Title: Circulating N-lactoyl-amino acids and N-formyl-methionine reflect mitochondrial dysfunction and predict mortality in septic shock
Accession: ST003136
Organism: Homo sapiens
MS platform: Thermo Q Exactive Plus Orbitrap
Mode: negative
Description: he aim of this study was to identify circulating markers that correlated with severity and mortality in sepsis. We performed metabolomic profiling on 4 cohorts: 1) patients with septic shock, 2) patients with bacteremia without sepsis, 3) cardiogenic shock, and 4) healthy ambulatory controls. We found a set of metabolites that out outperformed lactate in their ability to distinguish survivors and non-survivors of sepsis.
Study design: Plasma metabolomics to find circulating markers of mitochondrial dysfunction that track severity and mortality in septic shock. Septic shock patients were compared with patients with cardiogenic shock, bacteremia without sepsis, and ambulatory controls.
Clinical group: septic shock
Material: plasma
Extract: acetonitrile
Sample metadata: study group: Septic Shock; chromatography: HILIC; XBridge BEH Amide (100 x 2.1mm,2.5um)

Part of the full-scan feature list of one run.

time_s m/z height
388 257.126 1.3e5
388 285.990 8.6e4
388 123.048 7.9e4
388 262.955 7.7e4
388 435.153 7.5e4
388 220.945 6.5e4
388 352.146 6.2e4
389 147.041 1.8e5
389 318.020 6.6e4
390 296.038 7.3e5
390 260.873 4.5e5
390 114.933 3.3e5
390 344.006 2.7e5
390 282.948 2.4e5
390 240.938 1.5e5
392 274.105 2.7e5
392 120.938 1.5e5
392 180.943 1.0e5
392 95.952 7.8e4
392 161.948 6.5e4
393 178.963 1.1e6
393 456.808 9.4e5
393 238.892 6.3e5
393 218.905 5.3e5
393 254.894 4.2e5
393 576.757 4.2e5
393 314.877 3.7e5
393 236.884 3.7e5
393 232.884 3.3e5
393 259.840 3.2e5
393 411.020 2.8e5
393 696.707 2.2e5
393 434.826 2.1e5
393 338.855 2.0e5
393 472.782 1.8e5
393 134.916 1.7e5
393 632.205 1.6e5
393 458.803 1.6e5
393 198.919 1.5e5
393 198.928 1.5e5
393 816.656 1.4e5
393 136.953 1.2e5
393 592.732 1.1e5
393 578.753 1.1e5
393 217.909 1.0e5
393 218.913 9.3e4
393 433.002 8.6e4
393 312.823 7.8e4
393 87.020 6.6e4
393 100.960 6.4e4
393 134.895 6.2e4
393 105.047 6.1e4
393 394.005 5.5e4
393 140.047 5.3e4
393 202.941 5.0e4
393 290.100 4.8e4
393 494.765 4.8e4
394 88.988 1.0e6
394 358.841 2.8e5
394 478.790 1.8e5
394 352.833 1.7e5
394 598.739 9.7e4
394 142.051 9.4e4
394 254.866 8.2e4
394 92.026 7.4e4
394 102.038 5.5e4
394 106.041 5.4e4
394 236.078 4.8e4
395 196.886 2.6e5
395 230.031 2.1e5
395 342.876 1.6e5
395 516.746 4.8e4
396 306.998 1.9e5
396 216.919 1.4e5
396 276.848 7.6e4
396 358.851 6.5e4
398 85.030 9.4e5
398 397.079 8.3e5
398 135.030 7.1e5
398 175.025 6.4e5
398 195.051 5.1e5
398 190.036 4.1e5
398 289.068 3.1e5
398 373.010 2.7e5
398 396.083 2.2e5
398 300.120 2.1e5
398 178.973 1.2e5
398 201.052 1.1e5
399 205.035 9.3e5
399 391.009 2.4e5
400 272.072 1.8e5
401 143.083 9.3e5
401 215.068 8.3e5
401 145.540 8.1e5
401 114.056 4.6e5
401 86.025 4.1e5
401 935.195 3.0e5
401 203.068 2.4e5
401 123.545 1.7e5
401 129.056 1.5e5
401 175.072 1.2e5
401 100.041 1.1e5
402 164.510 1.0e6
402 187.072 9.8e5
402 159.114 9.1e5
402 233.078 6.8e5
402 203.104 5.7e5
402 292.101 5.3e5
402 157.098 4.9e5
402 114.055 4.4e5
402 625.114 2.9e5
402 174.041 2.6e5
402 229.083 2.3e5
402 87.032 2.3e5
402 73.023 2.1e5
402 237.007 1.9e5
402 236.023 1.7e5
402 201.088 1.5e5
403 165.010 9.8e5
403 721.068 9.3e5
403 643.104 7.7e5
403 111.008 7.2e5
403 209.030 6.2e5
403 340.021 6.2e5
403 989.105 5.4e5
403 681.050 3.4e5
403 82.259 3.4e5
403 168.007 3.3e5
403 244.001 3.2e5
403 369.061 3.1e5
403 77.298 3.1e5
403 347.003 2.8e5
403 505.040 2.8e5
403 169.977 2.8e5
403 663.062 2.6e5
403 426.997 2.6e5
403 284.033 2.5e5
403 342.000 2.3e5
403 156.013 1.9e5
403 173.057 1.7e5
403 189.088 1.7e5
403 101.048 1.7e5
403 73.232 1.6e5
403 115.077 1.6e5
403 157.062 1.5e5
403 74.025 1.4e5
403 157.123 1.3e5
403 215.010 1.3e5
403 171.077 1.2e5
403 102.020 1.2e5
403 172.998 1.0e5
404 165.040 6.9e5
404 366.986 3.6e5
404 337.021 3.4e5
404 149.009 1.7e5
404 117.056 8.8e4
406 129.019 1.0e6
406 427.009 3.1e5
406 212.075 2.2e5
406 250.987 1.9e5
406 94.030 8.3e4
406 126.031 7.2e4
407 92.035 7.7e5
407 217.016 2.8e5
407 521.056 2.0e5
407 87.045 1.5e5
407 372.970 1.3e5
407 124.040 1.0e5
407 227.087 7.2e4
407 143.021 7.1e4
408 85.030 8.7e5
408 293.998 3.7e5
408 337.041 3.3e5
408 117.019 2.4e5
408 389.061 2.4e5
408 307.079 2.1e5
408 72.993 1.1e5
408 406.992 1.1e5
408 216.020 8.1e4
408 283.265 7.5e4
408 105.047 6.5e4
408 719.097 6.4e4
409 190.931 5.9e5
409 433.014 1.8e5
409 191.004 1.4e5
409 665.085 1.0e5
409 235.046 7.5e4
409 331.079 6.7e4
409 385.007 6.7e4
409 150.056 6.7e4
410 146.046 1.0e5
410 627.138 8.4e4
410 191.060 7.9e4
410 703.033 5.7e4
410 127.001 5.7e4
410 505.093 5.5e4
410 411.032 5.2e4
410 137.025 4.8e4
410 111.048 4.7e4
411 156.991 6.8e5
